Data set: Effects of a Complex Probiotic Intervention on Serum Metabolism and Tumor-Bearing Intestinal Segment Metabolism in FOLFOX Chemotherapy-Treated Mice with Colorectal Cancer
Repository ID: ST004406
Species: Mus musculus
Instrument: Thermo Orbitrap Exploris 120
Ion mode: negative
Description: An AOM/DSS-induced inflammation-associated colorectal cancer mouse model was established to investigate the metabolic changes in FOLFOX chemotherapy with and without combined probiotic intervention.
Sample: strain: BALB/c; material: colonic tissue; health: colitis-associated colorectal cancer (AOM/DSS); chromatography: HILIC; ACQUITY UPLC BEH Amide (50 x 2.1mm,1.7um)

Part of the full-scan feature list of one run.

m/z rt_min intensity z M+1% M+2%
383.242 0.68 1.2e6 1 26 -
446.237 0.68 4.3e5 - - -
433.218 0.68 2.3e5 - - -
101.060 0.68 2.2e5 - - -
387.211 0.68 1.5e5 - - -
258.022 0.68 1.5e5 - - -
449.193 0.68 1.4e5 - - -
801.501 0.68 1.2e5 - - -
805.526 0.68 1.0e5 - - -
716.520 0.69 1.0e6 1 43 12
764.543 0.69 8.1e5 - - -
159.102 0.69 7.5e5 - - -
795.544 0.69 5.9e5 1 44 -
793.534 0.69 5.7e5 1 49 -
119.036 0.69 4.5e5 - - -
157.086 0.69 2.7e5 - - -
312.986 0.69 2.4e5 - - -
712.490 0.69 1.4e5 - - -
146.024 0.69 1.4e5 - - -
674.510 0.69 1.1e5 - - -
830.533 0.69 1.1e5 - - -
165.040 0.69 1.1e5 - - -
349.201 0.69 9.5e4 - - -
297.278 0.69 8.9e4 - - -
290.062 0.70 7.7e5 - - -
287.087 0.70 6.8e5 - - -
88.040 0.70 4.0e5 - - -
483.271 0.70 3.3e5 - - -
121.991 0.70 1.3e5 - - -
906.534 0.70 1.3e5 - - -
361.234 0.70 1.2e5 - - -
460.253 0.70 1.2e5 - - -
827.516 0.70 9.3e4 - - -
498.288 0.71 3.8e5 1 31 -
542.258 0.71 3.0e5 - - -
411.273 0.71 2.1e5 - - -
481.256 0.71 1.6e5 - - -
133.050 0.71 1.4e5 - - -
379.224 0.71 1.2e5 - - -
76.970 0.71 1.1e5 - - -
